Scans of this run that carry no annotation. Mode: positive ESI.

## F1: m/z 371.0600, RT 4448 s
strong (>30%): 195.0381
medium (5-30%): 116.9692 268.9525 310.9998 329.0104
weak (<5%): 353.0476 371.0581 159.0165 118.9848 192.8997

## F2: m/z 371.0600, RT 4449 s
strong (>30%): 329.0210
medium (5-30%): 259.1837 355.0835 353.0322 195.0261 310.9642 147.0517 295.0814 129.0280 258.1232 241.2560
weak (<5%): 161.1017 260.1945 274.2997

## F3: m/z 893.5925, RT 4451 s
strong (>30%): 519.5599 501.5633
medium (5-30%): 876.6147 340.0953 417.3671 875.3843
weak (<5%): 347.3192 637.5104 837.6415 833.9517 625.5577 641.4421 520.5107

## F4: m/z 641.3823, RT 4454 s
strong (>30%): 195.0025 623.8427 585.3785 622.8240
medium (5-30%): 581.6210 624.7574 613.5817 283.2471 595.4717 433.4883 469.5586 536.6013 571.8608 605.7217

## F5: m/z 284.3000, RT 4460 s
strong (>30%): 267.2357 249.2454 266.2057
medium (5-30%): 248.3102 158.1858 256.2604 247.2295
weak (<5%): 214.2225 172.1345 200.2014 102.1418 228.2091 224.1610 144.1320

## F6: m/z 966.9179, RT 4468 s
strong (>30%): 949.8892 949.0031
medium (5-30%): 423.4440 735.9779 749.6377 910.8855 791.7750 479.6587 763.6876 507.5674 619.7395 930.8402 908.8853 535.6612

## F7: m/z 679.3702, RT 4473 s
strong (>30%): 661.7227 662.5952
medium (5-30%): 605.6367 339.4105 469.4868 395.4712 593.7236 568.1171 431.3978 619.5950 660.7624 385.7692 620.5717 637.6935

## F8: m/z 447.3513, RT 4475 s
strong (>30%): 289.1102 141.0916 307.1850
medium (5-30%): 85.1106 99.0730 149.0460

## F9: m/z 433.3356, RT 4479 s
strong (>30%): 377.1492 275.0935 289.2468 127.0818 141.0797
medium (5-30%): 321.0164 85.0744 293.2305 307.2151 279.2254 148.9965 415.4679 245.0254 378.0896

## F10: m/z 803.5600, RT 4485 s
strong (>30%): 220.1058 219.1123 786.6276 785.7837
medium (5-30%): 784.9850 221.0804 767.7850 551.3188 729.9248 204.1675 731.6456 379.4628 730.5911 662.7709

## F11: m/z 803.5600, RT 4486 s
strong (>30%): 219.1111 220.1363 786.5739
medium (5-30%): 785.6484 221.0802 730.6119 203.1140
weak (<5%): 204.1409 729.8461 618.3608 562.3145 674.4827 549.3275 551.3950

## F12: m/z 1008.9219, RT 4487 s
strong (>30%): 479.5715 623.6251 595.5909 992.0028 451.4921 567.5706 991.0317 833.8975 507.6189 805.9092 749.8068 735.7778 763.7319 861.9519

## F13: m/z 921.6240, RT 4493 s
strong (>30%): 547.5649 529.6321
medium (5-30%): 340.0897 903.5824 669.3988 473.7212
weak (<5%): 637.6686 904.7090 893.1036 678.6288 417.3762 265.3114 389.3677 528.4166

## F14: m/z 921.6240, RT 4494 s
strong (>30%): 547.6638 529.6670
medium (5-30%): 339.9963 904.0209 865.9430 665.6815
weak (<5%): 669.4879 469.4886 535.4442 863.4337 904.6370 505.4979 548.4192 391.4535

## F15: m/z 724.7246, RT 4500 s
strong (>30%): 364.2362 706.5961 361.2886
medium (5-30%): 707.6299 479.5794 339.3345 365.0025 423.5006 311.3340 507.5249
weak (<5%): 395.4424 283.2956 521.7932 425.3894

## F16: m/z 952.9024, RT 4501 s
strong (>30%): 936.0021 607.6847 605.6322 935.3813 653.6781 651.6951
medium (5-30%): 875.8248 905.7468 845.5985 679.7034 579.6948 916.9403 313.2682 469.4947

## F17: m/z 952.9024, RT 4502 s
strong (>30%): 935.7949 607.7175 605.6736
medium (5-30%): 651.6223 653.7704 905.6730 845.5876 875.7990 603.5903 621.4634 631.7300 293.2374
weak (<5%): 511.4420 295.2841

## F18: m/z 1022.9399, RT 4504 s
strong (>30%): 581.5397 507.5457 479.5589 637.6576 451.4391 847.8717 1005.1646 777.8124 763.7554 553.5465 735.7859 861.8706 833.9220
medium (5-30%): 423.4547

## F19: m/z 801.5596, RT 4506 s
strong (>30%): 219.1449
medium (5-30%): 784.5562 783.9075 728.3826 203.1099
weak (<5%): 560.2038 504.0769 782.6746

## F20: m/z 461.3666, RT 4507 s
strong (>30%): 289.2000 303.1092 141.0760 155.2014 99.1052 85.1024 307.2408 443.4192
medium (5-30%): 321.2426 149.0486 301.8249 444.3518
weak (<5%): 167.0666 425.3299

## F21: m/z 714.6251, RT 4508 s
strong (>30%): 450.5420 696.8718 697.8027 369.4135
medium (5-30%): 696.2153 616.5323 656.4648 193.2431 551.6072 441.3263 657.4312 706.2013 679.7561 306.3771

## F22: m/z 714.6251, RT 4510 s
strong (>30%): 697.7330 696.8224 551.6183 369.3995
medium (5-30%): 679.5336 441.3880 537.8210 452.5232 654.5575 440.4282 433.4323 637.6263 277.1837 655.4161

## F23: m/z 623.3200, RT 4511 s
strong (>30%): 567.2518 417.1045 511.2737
medium (5-30%): 566.1997 361.1347 510.1673 434.1730 605.6510 337.2242 336.1769 435.2151 272.2020 606.6683 433.1928

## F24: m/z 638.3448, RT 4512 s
strong (>30%): 582.2509
medium (5-30%): 526.1877 581.2474 393.0893 525.1844 394.0931
weak (<5%): 337.0283

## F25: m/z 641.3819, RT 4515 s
strong (>30%): 123.1180 195.0404 283.2617 358.9915 165.9665 496.4952 525.1783 138.8896 107.8495 190.8793 231.8507 222.0363

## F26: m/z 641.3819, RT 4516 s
strong (>30%): 623.5461 194.9483 624.4122
medium (5-30%): 622.6564 585.1875 580.5336 283.2652 353.3995 543.6139 267.1780 581.4604 499.1581 405.4503 211.1241

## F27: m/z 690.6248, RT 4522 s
strong (>30%): 672.7678
medium (5-30%): 283.2281 369.4232 673.7376 632.5809 620.4418 275.3335 624.5889 544.6707 606.8128 648.5005 667.5328 310.0098 628.7207

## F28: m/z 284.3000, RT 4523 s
strong (>30%): 267.2548 249.2568
medium (5-30%): 266.3276 158.0862 256.3004 248.3051 228.2800 267.9281 157.1692 247.2732
weak (<5%): 242.2393 150.1735 172.1980 154.8282

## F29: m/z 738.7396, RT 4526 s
strong (>30%): 353.3756 423.3631 451.4529 479.4348 325.2700 297.2402 437.4126 381.3612 409.3646
medium (5-30%): 465.4299 395.3664 339.3452 367.3739 507.4766

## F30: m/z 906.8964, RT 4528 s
strong (>30%): 605.5795 607.6198 606.5463 604.5779
medium (5-30%): 889.9445 633.7358 579.6724 603.6892 578.6667 632.5931 635.6487 577.5623 888.8137 649.6011

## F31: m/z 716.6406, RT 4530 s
strong (>30%): 699.6495 369.4103 452.4755 698.9122 282.3093
medium (5-30%): 575.5719 627.3575 680.9165 537.7037 561.5995 688.8112 237.2783 503.5263 656.5808

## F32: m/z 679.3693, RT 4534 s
strong (>30%): 662.5752 661.5823
medium (5-30%): 623.4570 619.5337 325.1241 483.7734 507.6715 551.5446 567.7327 607.6846 537.4641 231.2248 418.3736 525.6161

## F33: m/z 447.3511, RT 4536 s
strong (>30%): 289.0839 141.0702 307.1667
medium (5-30%): 99.1189 149.1116

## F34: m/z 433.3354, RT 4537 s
strong (>30%): 149.0247 98.9851
medium (5-30%): 244.9992 377.0962 321.0305 210.9508 147.1174 167.0338
weak (<5%): 195.0315 121.1033 94.0081 239.9957 311.8578 148.1386

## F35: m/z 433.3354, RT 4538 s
strong (>30%): 275.2117 289.1740 141.0512 127.0800 320.9672 415.3302 307.2415 293.2974 149.0647
medium (5-30%): 322.9533 377.1367 416.4421 335.3338 279.2876

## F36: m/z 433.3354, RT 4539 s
strong (>30%): 289.1232 275.0926 141.0496 127.1581 85.0860 415.2993 293.2545 148.9650 377.1083
medium (5-30%): 307.1606 321.0102 322.8801 416.2358
weak (<5%): 335.2261

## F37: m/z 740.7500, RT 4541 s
strong (>30%): 509.5645 723.0577 508.6048 723.7756 495.5503 452.4878 599.6724 722.2360 299.2253 536.8519 523.5693 537.7513
medium (5-30%): 298.2156 494.5587

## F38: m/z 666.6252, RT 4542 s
strong (>30%): 621.3164 509.1879
medium (5-30%): 311.1063 436.7831 327.7933 610.3379 565.2432 651.6329 247.2195 524.2905 359.1718 152.9198

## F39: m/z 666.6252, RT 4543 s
strong (>30%): 621.3640 369.2766
medium (5-30%): 648.5408 649.5594 631.6163 622.4345 610.5963
weak (<5%): 415.2224 609.4159 608.6100 400.4757 370.1924 311.3358 568.7502

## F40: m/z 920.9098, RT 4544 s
strong (>30%): 636.6836 649.6647 664.8016 621.6567 902.8477 311.3267
medium (5-30%): 668.5737 677.6621 903.9895 669.3834 618.6899 661.7675 283.2897 607.5442

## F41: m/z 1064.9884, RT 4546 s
strong (>30%): 651.5634 451.4707 507.5623 1047.2786 595.6825 623.6371 777.9177 493.5590 535.5331 918.0071 707.8032 889.8021 791.8690 735.7023

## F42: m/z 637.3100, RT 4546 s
strong (>30%): 581.2484 637.3107
medium (5-30%): 525.1846 393.0902

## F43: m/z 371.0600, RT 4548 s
strong (>30%): 195.0378
medium (5-30%): 116.9690 310.9993 329.0098 268.9522
weak (<5%): 135.1178 147.1182 353.0467 371.0579 161.1341 162.1374 244.2164 159.0160 260.2482

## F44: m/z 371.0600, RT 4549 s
strong (>30%): 329.0216 244.2163 260.2492 288.2870 258.2547 259.2058 355.0278 243.2198 147.0963 161.1207
medium (5-30%): 274.3153 204.1715 203.1892 353.2513

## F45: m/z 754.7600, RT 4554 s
strong (>30%): 480.5386 481.4796 736.8416 452.4994 509.5964 312.3439 453.5321 508.6110 737.6786 311.2776 537.7189 283.3012 479.6736 495.4020

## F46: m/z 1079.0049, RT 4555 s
strong (>30%): 805.8180 479.4722 665.5223 833.7939 609.5833 693.7644 637.6355 777.7111 507.5409 451.4130 847.8668 1061.1229 819.7378
medium (5-30%): 581.6029

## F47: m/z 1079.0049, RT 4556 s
strong (>30%): 805.7874 665.7079 777.8866 833.8409 693.6333 423.5115 507.5823 325.4027 791.8411
medium (5-30%): 721.7721 637.5244 819.8983 861.9071 903.9795

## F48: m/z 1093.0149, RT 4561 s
strong (>30%): 679.6804 479.4464 651.6443 451.3911 707.7157 819.7437 423.5022 763.7472 861.7872 875.8893 833.8619 847.7180 931.9299 805.8513

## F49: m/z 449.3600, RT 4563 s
strong (>30%): 290.1323 291.0842 141.0587 431.3140 142.1622 289.2056
medium (5-30%): 85.1206 309.1556 308.2333 143.1732 389.1704 393.0896 432.3193 100.0954

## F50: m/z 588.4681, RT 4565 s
strong (>30%): 100.8776 115.9907 156.1585 342.9241 525.4929 111.1291 189.0790

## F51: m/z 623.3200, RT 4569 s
strong (>30%): 623.3225
medium (5-30%): 434.1610 435.1633 433.1574 117.0110 147.1179
weak (<5%): 417.1642 272.2111 245.0000 273.2134 280.1213 378.0970 279.1180 216.1481

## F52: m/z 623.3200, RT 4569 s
strong (>30%): 567.2724 417.1715 511.2273
medium (5-30%): 566.3312 510.2112 336.1886 434.2067 435.2453 433.1902 361.1788 337.1513 335.1602 272.2054
weak (<5%): 279.1432

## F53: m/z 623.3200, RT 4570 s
strong (>30%): 567.2937 417.1630 511.2211
medium (5-30%): 566.3499 434.1823 510.2480 361.1860 433.2537 272.2029 336.2118 337.1570 435.2843
weak (<5%): 241.2357 273.2341

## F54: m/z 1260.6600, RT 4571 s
strong (>30%): 1242.5265 1243.3607 1224.1320 994.1619 701.2859 973.9696 635.8601 1117.1433 313.1900 1193.9702 1000.2271 1244.4320 623.8530
medium (5-30%): 610.6643

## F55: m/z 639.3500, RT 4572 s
strong (>30%): 583.2536
medium (5-30%): 527.1920 582.2524 395.0941 526.1831 394.0926
weak (<5%): 176.8953 234.0790 336.2863 586.1355 250.9868 178.0685 284.2450 628.1539

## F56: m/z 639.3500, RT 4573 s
strong (>30%): 583.3029 622.2599
medium (5-30%): 582.3478 433.2659 584.3679 620.9077
weak (<5%): 527.3467 581.5308 623.2971 387.0748 447.2497

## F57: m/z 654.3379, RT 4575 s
strong (>30%): 277.3486 174.1331 366.4103 363.1238 329.3436 530.6497

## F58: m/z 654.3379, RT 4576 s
strong (>30%): 637.2766
weak (<5%): 638.1829

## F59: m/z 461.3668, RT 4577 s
strong (>30%): 289.0788 141.1533 303.1447 155.1425 307.2118
medium (5-30%): 321.2675 443.4631 148.9822 113.0955 167.1354 444.2478
weak (<5%): 452.5369 301.9759 433.3092

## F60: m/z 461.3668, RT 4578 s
strong (>30%): 289.1141 303.2277 155.1418 141.1438 307.1857 321.2327 85.1191
medium (5-30%): 443.5015 149.0506 302.1727
weak (<5%): 303.9370 401.3954 387.2543 405.4374

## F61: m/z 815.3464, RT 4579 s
strong (>30%): 797.9048 195.0086 184.0249 796.8596
medium (5-30%): 507.5617 479.6927 759.7562 780.0637 799.9731 185.1457 748.2959 770.6139 755.3420 533.5562

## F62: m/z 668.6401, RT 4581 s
strong (>30%): 369.4254 651.5410 650.4991 623.7081
medium (5-30%): 659.4905 416.9827 311.0880 613.2609 337.2915 579.3730 251.2638 535.4829 454.3953 521.3578

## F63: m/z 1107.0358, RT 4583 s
strong (>30%): 833.8423 805.8925 861.9038
medium (5-30%): 507.5926 721.7487 451.5373 693.7947 665.6667 423.4681 749.8025 479.5272 735.6943 637.6719 791.7548

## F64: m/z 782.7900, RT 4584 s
strong (>30%): 184.0750
medium (5-30%): 219.1765 523.4788 509.4641 606.8391 373.4448 431.6661 757.5890 221.2020 740.1217 202.0034 280.8794

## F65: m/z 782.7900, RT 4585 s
strong (>30%): 509.5363 537.2465 481.5028 424.4179 480.5500 452.4166 368.3385 523.4855 396.3766 453.4605 340.3335
medium (5-30%): 495.5842 367.3825 764.6976

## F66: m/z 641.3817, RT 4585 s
strong (>30%): 109.1025 123.1184 95.0859 518.3867 514.4119 380.0381 195.0363 448.0298 558.3998 591.2267 179.2089 270.0967

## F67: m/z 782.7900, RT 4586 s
strong (>30%): 480.6568 537.5500 508.6140 424.5211 452.4976 396.4133 481.4797 523.6189 495.5653 339.3360 340.3788 311.3313 467.5532
medium (5-30%): 397.4845

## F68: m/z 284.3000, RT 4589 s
strong (>30%): 267.2354 249.1956 266.2173
medium (5-30%): 158.1931 256.2744
weak (<5%): 228.2608 199.1926 123.9926 170.1876 222.9107 192.1533 157.1142 98.1098 113.0725

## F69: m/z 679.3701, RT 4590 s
strong (>30%): 662.5391 661.6036
medium (5-30%): 409.4367 633.4619 623.4897 325.2722 581.5975 580.6621 660.9312 670.9917 607.6091 511.3812 297.3365 397.4272

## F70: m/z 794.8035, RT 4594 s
strong (>30%): 479.5011 451.4420 423.4370 409.3857 353.3453 381.3515 507.5257 395.4110 465.4625 437.4767
medium (5-30%): 367.3397 325.2976 493.6032 535.6872

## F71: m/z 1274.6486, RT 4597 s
strong (>30%): 990.0714 635.8102 607.5411 990.9938 1008.9623 889.9781 1256.6339 705.8407 1008.0809 1247.2495
medium (5-30%): 1232.1664 1018.3760 663.6665 1237.3663

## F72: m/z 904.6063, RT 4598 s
strong (>30%): 605.6780 886.7729
medium (5-30%): 603.7459 868.6429 577.6311 844.8625 558.6533 317.0918 536.7595 888.2781 331.0860 805.9225 849.7847 604.6123

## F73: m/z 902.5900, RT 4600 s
strong (>30%): 603.6249 885.1875
medium (5-30%): 885.9429 710.6829 575.5702 646.6527 825.0140 798.4153 846.1555 620.7278 812.9141 564.6377 884.1642 643.5759

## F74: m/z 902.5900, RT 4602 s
strong (>30%): 603.6100
medium (5-30%): 601.7355 846.8070 885.9735 519.7266 716.8105 773.9303 860.0729 448.5280 884.0807 604.5714 566.7544 605.5298 534.8270

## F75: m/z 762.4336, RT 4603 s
strong (>30%): 621.4175 745.8646 744.7483 743.6550
medium (5-30%): 184.1387 747.5363 505.2229 611.4304 699.7946 727.8792 690.8473 687.7935 433.2624 386.2080

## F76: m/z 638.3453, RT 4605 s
strong (>30%): 582.2512
medium (5-30%): 526.1878 581.2473 525.1843 393.0896 394.0934
weak (<5%): 337.0261 470.1248 338.0298

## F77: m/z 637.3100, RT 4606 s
strong (>30%): 581.2484 525.1849
medium (5-30%): 393.0900 337.0266 637.3104 469.1221
weak (<5%): 147.1182 239.0490

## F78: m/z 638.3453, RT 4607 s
strong (>30%): 582.2543
medium (5-30%): 581.2750 621.3787
weak (<5%): 526.1964 583.3890

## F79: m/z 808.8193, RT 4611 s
strong (>30%): 423.4156 451.4254 395.3707 479.4809
medium (5-30%): 367.3122 507.5261 339.3092 465.4523 493.4704 437.4328 409.3933 535.5426 381.3925 537.4974

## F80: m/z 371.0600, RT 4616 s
strong (>30%): 195.0379
medium (5-30%): 116.9691 329.0101 268.9522 310.9995
weak (<5%): 371.0575 159.0163 353.0474 192.8993 118.9847

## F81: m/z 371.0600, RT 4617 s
strong (>30%): 328.9843 259.1765 355.0606
medium (5-30%): 353.1216 195.0095 128.9811 147.0262 310.9659 241.2196 244.1883 258.1980 161.1814 295.0521 216.2733

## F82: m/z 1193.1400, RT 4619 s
strong (>30%): 891.9003 890.9377 920.0140
medium (5-30%): 918.9835 889.9980
weak (<5%): 918.3649 1175.2196 892.7559

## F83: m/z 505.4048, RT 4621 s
strong (>30%): 488.2658 487.3592
medium (5-30%): 478.2729 253.0869 281.0703 470.0048 445.1176 283.1332 471.4833
weak (<5%): 263.3278 489.2057 235.2097 209.0574 419.4871

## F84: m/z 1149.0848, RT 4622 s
strong (>30%): 763.7407 875.9310 847.7482 735.7230 507.6075 423.3917 707.7424 791.7635 805.7550 479.5155 861.8715 819.8427 903.9862 833.8407

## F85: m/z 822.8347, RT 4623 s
strong (>30%): 479.5258 451.4708 437.5032 409.5014 423.4171 507.6018 381.3821 551.6232 549.6003 465.5220 353.3304 395.3904 493.5454
medium (5-30%): 535.6520

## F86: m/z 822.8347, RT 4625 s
strong (>30%): 451.4359 479.5185 437.5273 409.4000 423.4489 507.6508 381.3760 465.5181 551.5724 549.6700 353.3964 395.4009
medium (5-30%): 535.7327 523.5345

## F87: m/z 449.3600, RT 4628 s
strong (>30%): 291.1543 141.1633 290.2540 142.0904 431.4083 309.2816 289.2740 308.2055
medium (5-30%): 389.2399 432.2810 86.0715 99.0982 393.3142 390.1885

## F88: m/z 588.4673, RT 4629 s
strong (>30%): 292.7582 159.0500 366.6634 101.8737 505.3180 314.3388

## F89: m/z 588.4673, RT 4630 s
strong (>30%): 570.4395 142.0626 571.5042 554.7479
medium (5-30%): 546.5234 321.3517 552.7062 555.5905 579.0919 553.4858 462.2739 181.0576 485.3114 530.3051

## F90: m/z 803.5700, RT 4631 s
strong (>30%): 219.1827 220.1520 786.6425 785.8339
medium (5-30%): 221.1112 730.4642 767.8171 547.5826 784.3651 709.1606 745.5334 203.1162 750.6072 773.6394

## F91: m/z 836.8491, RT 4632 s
strong (>30%): 451.4343 423.4150 479.4772 507.5208 563.6411 395.3607
medium (5-30%): 565.4977 535.7100 537.4634 367.3158 549.5615 493.5487 577.5782 409.4645

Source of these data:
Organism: Mus musculus
MS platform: LTQ Orbitrap Velos
Preparation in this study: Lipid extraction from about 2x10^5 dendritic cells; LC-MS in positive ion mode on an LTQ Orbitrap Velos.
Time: 12 h
Method: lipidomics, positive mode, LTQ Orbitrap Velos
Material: dendritic cells
Treatment: mock inoculum
Project: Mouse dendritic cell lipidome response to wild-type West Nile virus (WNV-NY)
